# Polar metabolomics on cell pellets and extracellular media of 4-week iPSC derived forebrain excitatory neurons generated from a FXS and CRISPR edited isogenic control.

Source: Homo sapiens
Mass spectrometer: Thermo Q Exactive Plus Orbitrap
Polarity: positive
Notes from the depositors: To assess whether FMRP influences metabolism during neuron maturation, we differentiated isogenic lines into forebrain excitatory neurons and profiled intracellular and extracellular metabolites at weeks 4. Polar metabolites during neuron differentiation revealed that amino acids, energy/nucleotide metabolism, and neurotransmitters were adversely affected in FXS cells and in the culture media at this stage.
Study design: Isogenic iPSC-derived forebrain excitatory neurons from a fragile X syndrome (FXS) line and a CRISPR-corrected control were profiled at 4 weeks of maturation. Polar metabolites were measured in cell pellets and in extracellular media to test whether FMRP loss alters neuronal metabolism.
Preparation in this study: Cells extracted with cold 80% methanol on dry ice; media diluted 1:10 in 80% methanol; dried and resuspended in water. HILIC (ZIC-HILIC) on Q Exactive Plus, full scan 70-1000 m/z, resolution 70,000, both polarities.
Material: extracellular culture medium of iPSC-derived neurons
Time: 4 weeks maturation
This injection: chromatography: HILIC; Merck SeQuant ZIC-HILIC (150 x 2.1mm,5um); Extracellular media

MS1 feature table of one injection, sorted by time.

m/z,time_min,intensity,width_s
184.108,8.53,5.6e4,22
234.185,8.53,4.8e4,59
233.062,8.55,5.7e5,13
277.038,8.55,5.6e5,17
255.044,8.55,5.5e5,16
148.060,8.55,4.5e5,11
111.069,8.55,2.9e5,9
100.051,8.55,2.7e5,17
271.022,8.55,2.5e5,13
290.066,8.55,2.5e5,13
110.068,8.55,2.1e5,6
118.057,8.55,2.0e5,6
244.078,8.55,1.8e5,13
360.086,8.55,1.7e5,13
184.027,8.55,1.6e5,14
249.039,8.55,1.4e5,9
319.035,8.55,1.4e5,16
361.101,8.55,1.2e5,16
600.283,8.55,1.2e5,52
364.121,8.55,1.2e5,23
260.055,8.55,1.2e5,11
509.093,8.55,1.1e5,13
287.028,8.55,8.0e4,10
271.143,8.55,7.9e4,36
197.041,8.55,6.4e4,7
113.035,8.55,5.9e4,20
147.169,8.55,5.8e4,20
137.107,8.55,5.2e4,37
136.112,8.55,4.8e4,16
114.067,8.58,7.3e5,86
153.077,8.58,6.2e5,11
135.067,8.58,2.6e5,10
338.104,8.58,2.4e5,13
380.095,8.58,2.0e5,11
128.032,8.58,1.3e5,10
294.118,8.58,8.7e4,13
312.048,8.58,8.7e4,11
235.059,8.58,7.4e4,13
110.064,8.58,6.9e4,13
237.164,8.58,5.4e4,49
215.158,8.58,5.1e4,16
329.149,8.60,7.2e5,10
358.113,8.60,5.6e5,13
76.040,8.60,4.6e5,14
101.035,8.60,4.5e5,10
140.043,8.60,4.1e5,11
119.058,8.60,3.5e5,11
367.165,8.60,3.3e5,17
339.169,8.60,2.2e5,7
110.076,8.60,1.9e5,10
110.068,8.60,1.8e5,7
171.088,8.60,1.7e5,19
156.017,8.60,1.1e5,11
249.108,8.60,9.2e4,10
203.051,8.60,8.9e4,11
119.086,8.60,8.6e4,7
73.040,8.60,7.1e4,9
170.129,8.60,6.6e4,26
185.129,8.60,5.6e4,37
288.001,8.60,5.4e4,9
216.063,8.63,3.0e5,10
238.045,8.63,2.6e5,10
110.069,8.63,1.6e5,7
398.045,8.63,1.2e5,16
234.054,8.63,6.1e4,13
156.099,8.63,6.1e4,10
311.085,8.63,5.9e4,9
286.310,8.63,5.7e4,30
220.019,8.65,3.1e5,11
260.027,8.65,9.3e4,11
123.092,8.65,8.6e4,33
175.119,8.65,7.9e4,33
132.056,8.65,6.3e4,36
162.025,8.65,6.1e4,10
176.055,8.65,5.7e4,6
141.077,8.65,4.7e4,20
333.080,8.67,1.6e5,11
445.165,8.67,1.6e5,17
284.033,8.67,1.4e5,14
222.029,8.67,1.4e5,11
355.061,8.67,7.1e4,10
134.045,8.67,7.0e4,11
185.071,8.67,6.2e4,10
262.051,8.70,3.5e5,11
266.087,8.70,2.8e5,13
148.133,8.70,1.3e5,13
285.119,8.70,9.6e4,12
367.121,8.70,9.0e4,11
237.196,8.70,7.7e4,47
225.016,8.70,7.3e4,12
367.139,8.70,7.1e4,7
288.069,8.70,7.1e4,7
133.077,8.70,5.2e4,37
142.061,8.70,4.9e4,36
159.076,8.72,4.7e5,13
198.085,8.72,4.7e5,12
162.076,8.72,3.5e5,13
249.054,8.72,1.9e5,11
214.059,8.72,1.2e5,9
168.012,8.72,8.3e4,9
